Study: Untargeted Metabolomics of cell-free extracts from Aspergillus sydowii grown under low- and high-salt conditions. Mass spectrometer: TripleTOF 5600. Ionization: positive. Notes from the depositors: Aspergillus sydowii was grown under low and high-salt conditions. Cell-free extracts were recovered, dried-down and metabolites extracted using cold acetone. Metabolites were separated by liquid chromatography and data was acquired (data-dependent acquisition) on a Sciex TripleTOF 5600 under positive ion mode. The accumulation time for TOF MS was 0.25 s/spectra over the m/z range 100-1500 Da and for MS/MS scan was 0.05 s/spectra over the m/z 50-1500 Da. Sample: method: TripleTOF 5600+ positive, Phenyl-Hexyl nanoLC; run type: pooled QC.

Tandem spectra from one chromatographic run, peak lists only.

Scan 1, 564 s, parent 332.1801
70.0659 | 0.205
70.0695 | 0.091
165.1013 | 0.140
169.0989 | 0.141
171.9689 | 0.642
171.9897 | 0.535
173.0887 | 0.143
173.1045 | 0.072
185.9686 | 0.222
187.1084 | 0.669
192.0922 | 0.075
197.9923 | 0.306
214.1212 | 0.080
215.1064 | 0.717
216.9787 | 0.600
226.0292 | 0.245
226.1162 | 0.082
233.1071 | 0.523
242.0320 | 0.338
244.2341 | 0.170
256.0479 | 0.435
256.0569 | 1.000
258.0288 | 0.262
272.0892 | 0.807
274.1601 | 0.270
281.0912 | 0.365
291.0499 | 0.093
304.1470 | 0.379
312.1663 | 0.384
329.1939 | 0.296
330.1886 | 0.099

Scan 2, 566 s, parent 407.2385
145.0486 | 0.071
163.0594 | 0.071
171.1127 | 1.000
173.0538 | 0.036
244.1295 | 0.034

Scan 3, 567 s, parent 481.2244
141.1039 | 0.034
171.0839 | 0.040
187.0680 | 0.096
201.1234 | 0.269
202.1242 | 0.139
229.1181 | 0.090
242.1065 | 0.051
275.0725 | 0.042
275.0811 | 0.045
286.1161 | 0.031
286.1505 | 0.073
287.1387 | 0.055
293.0418 | 0.031
295.1244 | 0.037
311.0604 | 0.220
311.1424 | 0.057
331.1568 | 0.059
345.1922 | 0.047
385.1823 | 0.064
407.0714 | 0.029
417.2019 | 0.037
425.1760 | 0.030
443.1931 | 0.046
445.7156 | 0.145
453.2221 | 0.031
453.2515 | 0.054
463.1694 | 0.245
464.2158 | 0.031
472.2160 | 0.083
481.2315 | 1.000

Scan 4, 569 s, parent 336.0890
159.9451 | 0.403
160.9891 | 0.081
169.9662 | 0.321
170.0437 | 0.107
173.9577 | 0.108
183.9474 | 0.086
185.9627 | 0.416
186.9628 | 0.177
187.9798 | 0.062
188.0110 | 0.181
197.9603 | 1.000
202.0471 | 0.078
204.0087 | 0.065
208.0647 | 0.191
215.9672 | 0.147
215.9837 | 0.161
224.0184 | 0.130
225.9601 | 0.240
226.1193 | 0.062
233.0087 | 0.097
234.0206 | 0.098
239.1576 | 0.257
242.0209 | 0.209
243.9633 | 0.149
243.9813 | 0.071
247.8853 | 0.143
248.0244 | 0.086
260.0308 | 0.073
261.9879 | 0.118
262.0077 | 0.299
272.1563 | 0.113
275.0893 | 0.068
278.1209 | 0.076
290.0524 | 0.598
292.1393 | 0.062
320.1937 | 0.118

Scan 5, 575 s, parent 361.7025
70.0668 | 0.114
141.1013 | 0.165
155.0861 | 0.059
169.0975 | 0.162
187.0592 | 0.055
198.0319 | 0.060
198.9709 | 0.073
201.9939 | 0.057
204.0882 | 0.216
213.9672 | 0.203
225.0316 | 0.067
225.9946 | 0.057
226.1246 | 0.110
243.0467 | 0.195
244.1200 | 0.225
255.1360 | 0.060
262.1277 | 1.000
270.0274 | 0.124
270.0510 | 0.054
270.0707 | 0.240
271.0362 | 0.233
272.0787 | 0.113
273.1295 | 0.058
289.0467 | 0.104
301.0331 | 0.115
303.0013 | 0.074
304.0237 | 0.066
312.1671 | 0.075
316.0199 | 0.067
316.0677 | 0.545
316.0921 | 0.067
318.2239 | 0.067
329.2012 | 0.086
334.1237 | 0.060
344.0984 | 0.092
361.6986 | 0.825

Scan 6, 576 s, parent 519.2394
147.0660 | 0.160
207.0317 | 0.033
221.0836 | 0.097
223.0653 | 0.031
244.0945 | 0.042
262.0991 | 0.099
265.0193 | 0.033
281.0512 | 1.000
326.9659 | 0.230
341.0219 | 0.137
373.1703 | 0.060
415.0349 | 0.226
430.1901 | 0.050
501.2282 | 0.090
519.2426 | 0.162

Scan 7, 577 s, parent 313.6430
70.0660 | 0.195
97.0275 | 0.199
102.0604 | 0.249
127.0871 | 0.124
129.1022 | 0.175
136.0616 | 1.000
149.0226 | 0.117
155.0841 | 0.354
169.0921 | 0.187
179.0371 | 0.128
186.0813 | 0.075
187.0726 | 0.267
189.0872 | 0.212
210.9973 | 0.259
211.9273 | 0.080
225.0186 | 0.304
226.0284 | 0.082
226.9924 | 0.083
227.0376 | 0.098
243.1419 | 0.086
255.0450 | 0.088
257.2448 | 0.066
267.9839 | 0.067
268.0070 | 0.067
268.0255 | 0.067
268.0641 | 0.067
268.1284 | 0.241
273.0434 | 0.873
284.1220 | 0.295
285.0937 | 0.093
285.2771 | 0.093
286.1411 | 0.093
296.0738 | 0.130
296.0902 | 0.071
302.1298 | 0.161
309.1440 | 0.072

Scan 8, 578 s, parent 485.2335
70.0648 | 0.099
169.0988 | 0.029
173.0934 | 0.160
187.0708 | 0.044
208.1080 | 0.037
224.0986 | 0.067
226.1101 | 0.058
242.1116 | 0.478
244.1314 | 0.090
254.1112 | 0.163
268.1167 | 0.079
285.1546 | 0.362
285.1756 | 0.032
295.1399 | 0.231
313.1515 | 0.464
315.1787 | 0.034
324.1637 | 0.035
325.1501 | 0.081
334.1392 | 0.035
334.1539 | 0.035
341.1858 | 0.655
342.1458 | 0.047
342.1821 | 0.154
352.1611 | 0.768
355.1963 | 0.084
357.1627 | 0.036
357.1866 | 0.036
370.1714 | 0.954
370.1893 | 0.172
395.1302 | 0.038
395.1582 | 0.038
397.1351 | 0.076
467.2347 | 0.090
476.7296 | 0.070
485.2276 | 1.000

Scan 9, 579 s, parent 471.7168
70.0668 | 0.163
147.0774 | 0.280
155.0850 | 0.223
171.0757 | 0.342
189.0867 | 1.000
227.0994 | 0.154
236.1068 | 0.142
244.1313 | 0.144
245.1372 | 0.233
256.1645 | 0.213
261.0107 | 0.207
270.1046 | 0.244
284.1567 | 0.458
301.1567 | 0.169
302.1402 | 0.196
315.1635 | 0.218
354.1506 | 0.212
363.1643 | 0.654
372.1738 | 0.158
374.0573 | 0.267
382.1664 | 0.160
398.6828 | 0.440
407.6893 | 0.145
410.1664 | 0.207
426.0119 | 0.169
426.1677 | 0.275
427.2064 | 0.148
431.0997 | 0.213
431.1273 | 0.191
440.1875 | 0.279
440.2170 | 0.150
441.1811 | 0.183
454.1543 | 0.164
458.1992 | 0.690
458.2317 | 0.285
462.7098 | 0.209

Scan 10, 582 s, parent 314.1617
70.0677 | 0.091
97.0289 | 0.137
127.0863 | 0.181
129.1049 | 0.250
130.1550 | 0.071
136.0607 | 1.000
152.0625 | 0.076
155.0803 | 0.217
157.1010 | 0.155
171.1101 | 0.081
179.0405 | 0.145
185.8974 | 0.063
189.0875 | 0.510
198.9931 | 0.283
211.0043 | 0.157
211.9280 | 0.135
211.9713 | 0.180
225.0175 | 0.406
227.0293 | 0.140
250.1309 | 0.196
266.1187 | 0.139
268.0286 | 0.101
268.1337 | 0.152
269.0343 | 0.127
273.0373 | 0.690
283.1385 | 0.052
284.1139 | 0.078
286.1444 | 0.222
291.0473 | 0.079
295.1268 | 0.080
295.1462 | 0.080
296.0706 | 0.080
296.0887 | 0.226
296.1275 | 0.266
296.1700 | 0.080
296.2404 | 0.080

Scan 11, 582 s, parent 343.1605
70.0667 | 0.142
72.0895 | 0.125
111.1250 | 0.089
113.1276 | 0.067
116.0650 | 0.068
127.0830 | 0.095
129.0685 | 0.072
153.0582 | 0.052
155.0814 | 0.327
163.0771 | 0.054
171.1027 | 0.055
173.0935 | 0.359
189.1072 | 0.116
193.0878 | 0.117
197.0880 | 0.118
239.0822 | 0.065
254.1105 | 0.067
255.0558 | 0.101
255.0645 | 0.507
255.2643 | 0.101
255.2757 | 0.101
257.0992 | 0.135
257.9857 | 0.101
268.1579 | 0.172
268.1794 | 0.086
273.0666 | 0.174
281.0518 | 1.000
286.1342 | 0.107
297.0885 | 0.181
297.0994 | 0.181
301.1451 | 0.073
302.0357 | 0.037
307.0534 | 0.110
307.0638 | 0.037
326.1667 | 0.152
343.1586 | 0.117

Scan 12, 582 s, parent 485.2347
70.0656 | 0.040
86.0611 | 0.025
155.0742 | 0.060
157.0956 | 0.034
169.0989 | 0.036
171.1110 | 0.027
173.0543 | 0.027
173.0909 | 0.183
196.1049 | 0.038
214.1155 | 0.030
224.1113 | 0.062
226.1182 | 0.105
242.1145 | 0.450
244.1203 | 0.091
254.1112 | 0.088
285.1523 | 0.288
295.1329 | 0.134
295.1523 | 0.035
299.1229 | 0.053
313.1490 | 0.561
315.1758 | 0.037
324.1631 | 0.229
339.1858 | 0.038
341.1777 | 0.583
342.1668 | 0.089
342.1935 | 0.038
352.1584 | 0.729
355.1904 | 0.052
357.1764 | 0.165
357.1928 | 0.052
370.1674 | 0.753
398.2064 | 0.068
449.2251 | 0.073
467.2065 | 0.156
467.2482 | 0.163
485.2411 | 1.000

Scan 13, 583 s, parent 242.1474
129.0635 | 0.046
154.1362 | 0.048
158.9551 | 0.043
165.9014 | 0.112
183.9124 | 0.075
184.0497 | 0.173
195.9153 | 0.045
195.9449 | 0.137
196.0328 | 0.066
197.1299 | 0.568
223.9753 | 0.032
224.0640 | 0.032
224.1432 | 0.038
225.1222 | 1.000
242.1512 | 0.245

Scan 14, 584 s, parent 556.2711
70.0675 | 0.019
136.0607 | 0.057
153.0670 | 0.015
153.1045 | 0.011
172.1035 | 0.012
187.1079 | 0.099
224.1063 | 0.036
226.1190 | 0.027
242.1127 | 0.014
244.1320 | 0.098
255.1053 | 0.029
285.1469 | 0.015
295.1517 | 0.036
313.1619 | 0.024
323.0492 | 0.043
324.1710 | 0.028
341.1421 | 0.022
342.1636 | 0.022
342.1975 | 0.022
352.1607 | 0.190
370.1619 | 0.077
370.1768 | 0.124
410.1574 | 0.030
410.2149 | 0.021
423.1915 | 0.012
428.2117 | 0.325
428.2354 | 0.098
440.7107 | 0.025
449.2156 | 0.039
467.2125 | 0.075
485.2519 | 0.020
520.2418 | 0.014
538.1992 | 0.028
538.2748 | 0.100
538.2903 | 0.028
556.2729 | 1.000

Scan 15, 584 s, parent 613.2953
70.0654 | 0.014
155.0888 | 0.014
157.1018 | 0.021
169.0897 | 0.014
224.1069 | 0.033
226.1003 | 0.042
226.1163 | 0.050
242.1099 | 0.026
244.1296 | 0.265
252.0838 | 0.018
270.1764 | 0.018
297.1462 | 0.029
301.1496 | 0.232
313.1571 | 0.069
323.1316 | 0.040
325.1509 | 0.040
352.1597 | 0.084
370.1624 | 0.118
370.1842 | 0.043
396.1876 | 0.011
398.2065 | 0.011
410.1917 | 0.045
441.1996 | 0.023
449.2019 | 0.047
449.2252 | 0.047
461.1812 | 0.024
467.2195 | 0.096
485.2314 | 0.294
485.2553 | 0.104
520.2458 | 0.172
538.2701 | 0.181
538.2955 | 0.026
542.2513 | 0.266
595.2789 | 0.054
595.3034 | 0.122
613.3007 | 1.000

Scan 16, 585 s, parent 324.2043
70.0686 | 0.062
86.0960 | 0.055
93.0413 | 0.043
120.0753 | 0.049
130.0681 | 0.034
136.0765 | 0.035
149.0239 | 0.155
159.0770 | 0.188
159.0921 | 0.056
166.0834 | 0.038
170.0634 | 0.039
173.0775 | 0.039
187.1054 | 0.061
188.0080 | 0.138
195.0863 | 0.635
205.0802 | 0.043
208.1058 | 0.102
220.0537 | 0.116
224.1248 | 0.201
236.0260 | 0.120
236.1669 | 0.115
239.0474 | 0.115
253.1153 | 0.119
258.0401 | 0.072
267.1194 | 0.049
279.1010 | 0.174
279.1393 | 0.909
279.1540 | 0.392
282.1223 | 0.075
283.0261 | 0.075
306.0704 | 0.078
306.0896 | 0.104
306.1120 | 0.170
306.1278 | 0.046
306.1451 | 0.046
324.2051 | 1.000

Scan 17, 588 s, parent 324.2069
113.0790 | 0.070
120.0813 | 0.032
123.0473 | 0.037
130.0844 | 0.038
130.1585 | 0.151
143.0760 | 0.059
143.1190 | 0.040
148.0470 | 0.080
149.0240 | 0.202
158.9651 | 0.104
159.0790 | 0.083
159.0957 | 0.099
166.0882 | 0.064
173.0870 | 0.043
195.0826 | 0.329
195.0914 | 0.329
205.0821 | 0.071
211.0697 | 0.096
224.1184 | 0.426
226.1201 | 0.199
235.1103 | 0.076
235.9927 | 0.127
276.0429 | 0.055
278.1004 | 0.468
278.1742 | 0.083
279.1443 | 1.000
279.1748 | 0.179
296.1412 | 0.085
306.1065 | 0.101
306.1284 | 0.289
306.1439 | 0.361

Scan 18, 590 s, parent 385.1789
85.0307 | 0.049
86.1000 | 0.070
127.0383 | 0.060
143.1164 | 0.136
145.0438 | 0.052
147.0641 | 0.160
171.0685 | 0.040
171.1107 | 0.060
199.1034 | 0.076
207.0343 | 0.161
209.1225 | 0.035
213.0901 | 0.036
213.1045 | 0.045
215.1349 | 0.045
221.0862 | 0.157
239.0921 | 0.178
254.1533 | 0.039
265.0228 | 0.050
280.1576 | 0.051
281.0513 | 1.000
286.1258 | 0.052
295.0772 | 0.042
295.1096 | 0.068
297.1009 | 0.037
297.1180 | 0.082
302.1277 | 0.075
321.0724 | 0.115
321.1413 | 0.044
329.6541 | 0.156
330.1364 | 0.039
330.1565 | 0.189
330.6591 | 0.067
339.0652 | 0.056
367.1494 | 0.047
368.1909 | 0.047
376.1855 | 0.071

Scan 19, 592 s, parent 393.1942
86.0600 | 0.036
120.0786 | 0.052
145.0663 | 0.032
177.1016 | 0.099
189.0863 | 1.000
205.1003 | 0.047
286.1384 | 0.051
309.1739 | 0.085
309.1944 | 0.083
311.1676 | 0.032
339.1874 | 0.103
357.1980 | 0.055
375.2020 | 0.053

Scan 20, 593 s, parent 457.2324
70.0651 | 0.258
127.0903 | 0.298
129.1047 | 0.200
169.1029 | 0.215
171.0734 | 0.361
171.0955 | 0.404
187.1084 | 0.995
189.0938 | 0.197
226.1212 | 0.199
227.1263 | 0.266
244.1295 | 0.551
245.0779 | 0.276
259.1127 | 0.213
272.1665 | 0.218
287.0228 | 0.224
295.1387 | 0.303
295.1683 | 0.227
298.8995 | 0.305
331.0814 | 0.241
353.1622 | 0.332
357.1864 | 1.000
359.0688 | 0.439
367.0906 | 0.253
373.1730 | 0.724
373.1992 | 0.532
382.1566 | 0.345
385.1868 | 0.260
403.1984 | 0.620
411.0010 | 0.358
411.1546 | 0.224
421.1567 | 0.362
421.1958 | 0.407
423.2657 | 0.272
439.1086 | 0.277
439.2254 | 0.370
445.2244 | 0.372

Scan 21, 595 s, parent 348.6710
70.0666 | 0.301
86.0589 | 0.108
90.0525 | 0.209
127.0844 | 0.545
147.0763 | 1.000
148.0628 | 0.188
155.0832 | 0.489
171.0723 | 0.152
215.1042 | 0.114
226.1215 | 0.233
258.1095 | 0.233
268.1288 | 0.881
283.1329 | 0.195
285.1472 | 0.098
286.1487 | 0.098
287.1102 | 0.131
297.1266 | 0.133
297.1497 | 0.100
324.1497 | 0.139
325.1501 | 0.723
331.1021 | 0.106
337.1522 | 0.213
343.1577 | 0.215
343.1676 | 0.197

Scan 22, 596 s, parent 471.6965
86.0580 | 0.069
155.0801 | 0.048
171.0808 | 0.040
187.0788 | 0.045
188.1025 | 0.049
189.0876 | 1.000
190.0861 | 0.061
197.1031 | 0.054
227.0955 | 0.050
242.1151 | 0.095
244.0932 | 0.043
244.1285 | 0.043
258.1104 | 0.062
284.1190 | 0.075
301.1087 | 0.086
302.1251 | 0.091
302.1636 | 0.077
325.1654 | 0.105
343.1499 | 0.051
344.1540 | 0.062
353.1557 | 0.057
371.1504 | 0.089
371.1771 | 0.059
372.1802 | 0.048
382.1494 | 0.043
397.1675 | 0.106
410.1665 | 0.226
424.1736 | 0.046
428.1776 | 0.149
442.1697 | 0.047
453.2267 | 0.082
454.1222 | 0.047

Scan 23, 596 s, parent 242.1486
129.0701 | 0.032
165.9003 | 0.075
195.9196 | 0.032
197.1262 | 0.468
223.9769 | 0.039
225.1234 | 1.000
242.1504 | 0.288

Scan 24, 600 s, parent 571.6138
86.0612 | 0.101
129.0999 | 0.142
171.0704 | 0.162
242.1048 | 0.117
286.1411 | 0.127
300.1090 | 0.188
370.1988 | 0.157
370.2171 | 0.133
371.1414 | 0.097
445.2307 | 0.311
445.2560 | 0.099
506.2312 | 0.254
523.5956 | 1.000
523.9260 | 0.730
524.2686 | 0.100
562.7527 | 0.187

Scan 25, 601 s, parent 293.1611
86.0651 | 0.008
136.0757 | 0.077
147.0407 | 0.083
165.0467 | 0.022
182.0841 | 0.080
189.0760 | 0.023
189.9937 | 0.035
195.1210 | 0.036
208.0067 | 0.049
229.0655 | 0.020
235.0865 | 0.020
247.0022 | 0.094
247.1111 | 0.114
259.1073 | 0.027
275.1591 | 0.194
293.1611 | 1.000

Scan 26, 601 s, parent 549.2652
86.0626 | 0.053
129.0963 | 0.048
166.0478 | 0.041
171.0765 | 0.167
189.0859 | 1.000
217.1239 | 0.063
256.1837 | 0.034
335.1586 | 0.078
398.6795 | 0.035
441.2261 | 0.112
449.2042 | 0.113
455.2064 | 0.091
456.2527 | 0.045
511.7554 | 0.048
511.7761 | 0.072
512.2390 | 0.072
531.1990 | 0.098
531.3135 | 0.074
540.2747 | 0.124

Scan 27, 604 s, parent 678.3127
70.0675 | 0.186
127.0897 | 0.113
155.0844 | 0.222
189.0919 | 0.153
199.1038 | 0.126
217.1209 | 1.000
256.1242 | 0.214
256.1346 | 0.036
274.1273 | 0.276
274.1425 | 0.221
286.1337 | 0.376
287.1317 | 0.151
315.1275 | 0.158
343.1617 | 0.165
343.1879 | 0.082
506.2242 | 0.200
541.7424 | 0.414
563.2037 | 0.053
610.2792 | 0.165
667.2980 | 0.172
669.3021 | 0.115

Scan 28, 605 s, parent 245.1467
86.0974 | 0.513
132.1021 | 0.045
157.0340 | 0.061
181.0961 | 0.031
197.0922 | 1.000
199.1804 | 0.084
227.1362 | 0.065
245.1482 | 0.082

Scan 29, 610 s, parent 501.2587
155.0806 | 0.137
171.1210 | 0.103
185.0945 | 0.128
187.1033 | 0.177
189.0880 | 0.108
215.1397 | 1.000
226.1229 | 0.230
244.1258 | 0.184
263.1378 | 0.318
269.1232 | 0.212
272.1458 | 0.103
272.1531 | 0.162
272.1632 | 0.284
273.1203 | 0.104
274.1314 | 0.091
274.1433 | 0.188
284.1646 | 0.198
299.1333 | 0.135
311.2050 | 0.339
311.2240 | 0.097
313.1819 | 0.153
319.1341 | 0.126
331.1652 | 0.157
339.1752 | 0.115
355.1967 | 0.185
373.1905 | 0.227
373.2135 | 0.742
379.6815 | 0.122
384.2343 | 0.108
386.2082 | 0.339
460.2451 | 0.168
465.2545 | 0.101
483.2626 | 0.672
492.2161 | 0.104
495.2460 | 0.157
501.2583 | 0.947

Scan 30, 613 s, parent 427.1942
70.0665 | 0.292
72.0822 | 0.277
120.0777 | 0.204
127.0890 | 0.210
155.0774 | 0.406
171.0764 | 0.244
173.0850 | 0.245
177.1023 | 0.651
185.1090 | 0.285
185.1233 | 0.254
209.0992 | 0.202
210.0899 | 0.203
215.1123 | 0.273
244.1289 | 0.873
255.1136 | 0.223
257.1274 | 0.448
260.1157 | 0.225
286.1270 | 0.236
286.1415 | 0.473
299.1702 | 0.403
314.1586 | 0.330
325.1523 | 0.252
325.1719 | 0.294
325.6611 | 0.504
345.1347 | 0.173
363.2082 | 0.266
368.1521 | 0.179
374.1945 | 0.361
381.0595 | 0.364
398.1643 | 0.279
409.1537 | 0.283
418.1743 | 1.000
427.1880 | 0.770

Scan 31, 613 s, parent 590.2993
70.0667 | 0.215
186.0870 | 0.223
226.1241 | 0.187
227.1219 | 0.352
244.1212 | 0.279
284.1181 | 0.210
284.1365 | 0.275
318.1364 | 0.374
383.2000 | 0.244
383.6942 | 0.305
384.1775 | 0.183
392.1779 | 0.185
410.1608 | 0.315
414.2392 | 0.190
415.2592 | 0.190
420.1825 | 0.382
448.2241 | 0.197
460.7178 | 0.200
469.7358 | 0.152
479.1841 | 0.204
495.7112 | 0.208
499.2498 | 0.156
499.2773 | 0.278
509.7292 | 0.158
511.2752 | 0.158
511.2982 | 0.651
512.2900 | 0.405
517.2518 | 0.159
517.7567 | 0.354
518.2594 | 1.000
518.2804 | 0.442
518.7609 | 0.283
546.7939 | 0.436
553.2876 | 0.220
568.3150 | 0.278
581.7941 | 0.506

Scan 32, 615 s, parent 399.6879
70.0667 | 0.435
148.0579 | 0.553
153.1013 | 0.556
155.0844 | 0.361
170.0494 | 0.419
173.0497 | 0.254
187.0791 | 0.717
189.0861 | 0.983
198.1233 | 0.272
205.0804 | 1.000
212.1069 | 0.211
226.1183 | 0.582
242.1078 | 0.602
245.1035 | 0.605
245.1262 | 0.276
260.1582 | 0.397
268.1305 | 0.712
272.1245 | 0.239
276.1218 | 0.365
339.1627 | 0.712
339.1964 | 0.267
351.1658 | 0.362
365.1967 | 0.369
369.1830 | 0.279
369.1965 | 0.720
380.1899 | 0.471
382.1828 | 0.283
395.1466 | 0.672
395.1719 | 0.288

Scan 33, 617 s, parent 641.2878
155.0842 | 0.054
173.0902 | 0.080
283.1384 | 0.057
286.1506 | 0.080
301.1211 | 0.069
325.1550 | 0.055
339.1629 | 0.094
340.1718 | 0.084
341.1823 | 0.315
343.1749 | 0.140
380.1544 | 0.096
380.1982 | 0.066
396.1789 | 0.068
397.1890 | 0.117
398.1945 | 0.317
424.1938 | 0.059
437.1902 | 0.095
441.2174 | 0.111
451.1963 | 0.052
469.2002 | 0.324
469.2359 | 0.107
471.7197 | 0.074
481.2373 | 0.075
498.2361 | 0.068
508.1921 | 0.068
508.2242 | 0.162
512.2338 | 0.069
512.2646 | 0.146
513.2012 | 0.077
513.2542 | 0.682
526.2341 | 0.426
556.7411 | 0.139
562.2628 | 0.054
623.3120 | 0.095
639.2406 | 0.077
641.2951 | 1.000

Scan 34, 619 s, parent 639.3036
311.1769 | 0.031
339.1668 | 0.095
341.1811 | 0.113
368.1943 | 0.030
396.1862 | 0.188
398.2043 | 0.037
467.2236 | 0.063
493.2525 | 0.034
511.2518 | 1.000
524.2465 | 0.105
639.3090 | 0.164

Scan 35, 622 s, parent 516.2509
145.0611 | 0.075
155.0789 | 0.247
173.0926 | 0.261
203.0997 | 0.067
223.1271 | 0.093
226.1158 | 0.082
227.1053 | 0.158
244.1249 | 0.396
245.1371 | 0.201
272.1221 | 0.334
272.1356 | 0.206
272.1753 | 0.077
273.1234 | 0.258
273.1389 | 0.090
288.1480 | 0.106
289.1571 | 0.132
298.1497 | 0.108
302.1531 | 0.162
315.1633 | 0.318
316.1845 | 0.132
343.1479 | 0.144
344.1705 | 0.145
355.1732 | 0.198
355.1915 | 0.088
360.0848 | 0.089
373.1673 | 0.090
373.1870 | 0.158
373.2057 | 0.151
399.1837 | 0.093
401.1737 | 0.094
401.1948 | 0.632
442.1999 | 0.098
452.1691 | 0.133
458.6725 | 0.067
498.2505 | 0.174
516.2439 | 1.000

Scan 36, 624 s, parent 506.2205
70.0666 | 0.170
127.0926 | 0.053
129.0957 | 0.051
155.0810 | 0.112
155.0892 | 0.068
171.0786 | 0.140
187.0757 | 0.069
189.0836 | 0.095
205.0813 | 0.054
244.1275 | 1.000
245.1303 | 0.070
260.1193 | 0.051
339.1624 | 0.181
357.1429 | 0.053
369.1637 | 0.097
370.1655 | 0.076
396.1489 | 0.168
399.1492 | 0.101
401.9705 | 0.068
413.1996 | 0.057
414.1618 | 0.110
422.2058 | 0.058
436.1619 | 0.059
454.1800 | 0.142
467.2237 | 0.560
467.2604 | 0.061
485.3676 | 0.293
488.2062 | 0.198

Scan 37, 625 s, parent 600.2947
143.0785 | 0.074
171.0742 | 0.146
187.0704 | 0.053
188.0980 | 0.164
189.0900 | 0.387
214.1151 | 0.057
224.1022 | 0.039
242.1057 | 0.030
242.1174 | 0.040
256.1712 | 0.064
284.1624 | 0.153
299.1340 | 0.204
299.1534 | 0.067
302.1618 | 0.034
327.1986 | 0.035
341.1780 | 0.126
384.2219 | 0.646
394.2079 | 0.090
412.2164 | 1.000
430.1863 | 0.160
430.2112 | 0.040
472.2345 | 0.533
600.3026 | 0.111

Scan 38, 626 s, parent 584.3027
143.1158 | 0.041
155.0819 | 0.075
171.0755 | 0.058
189.0864 | 0.146
260.1246 | 0.040
286.1402 | 1.000
299.1731 | 0.061
300.1194 | 0.054
343.1602 | 0.252
368.2210 | 0.037
368.2357 | 0.079
384.2365 | 0.033
396.2237 | 0.042
396.2417 | 0.033
414.1662 | 0.844
451.1925 | 0.035
470.2257 | 0.056
509.2876 | 0.040
527.2797 | 0.034
584.3016 | 0.518

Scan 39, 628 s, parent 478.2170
70.0676 | 0.100
86.0608 | 0.117
155.0844 | 0.172
169.1393 | 0.139
173.0962 | 0.232
178.0631 | 0.143
189.0843 | 0.213
190.0926 | 0.202
197.1303 | 0.118
226.1508 | 0.265
242.1491 | 0.183
253.0923 | 0.180
257.1212 | 0.336
268.1802 | 0.220
283.1756 | 0.106
286.1260 | 0.142
286.1434 | 0.177
287.1332 | 0.128
296.1255 | 0.642
296.1443 | 0.332
325.1766 | 0.106
325.1913 | 0.151
342.2158 | 1.000
343.1694 | 0.116
370.2111 | 0.625
385.9917 | 0.099
396.2175 | 0.392
416.2201 | 0.265
428.2424 | 0.104
453.2512 | 0.187
469.2438 | 0.136
473.2216 | 0.219
473.2454 | 0.128

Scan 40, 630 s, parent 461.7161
70.0668 | 0.155
147.0581 | 0.085
173.0922 | 0.339
226.1149 | 0.099
244.1312 | 0.286
268.1217 | 0.084
268.1411 | 0.108
301.1499 | 0.100
341.0158 | 1.000
352.1649 | 0.062
355.0920 | 0.062
355.1547 | 0.186
355.1676 | 0.062
356.1642 | 0.062
378.2060 | 0.064
394.1696 | 0.082
409.1607 | 0.067
412.1313 | 0.067
412.1760 | 0.071
414.2002 | 0.465
415.2045 | 0.117
429.0893 | 0.512
433.1699 | 0.069
445.1014 | 0.087
445.1191 | 0.204
445.1386 | 0.113
461.7136 | 0.261
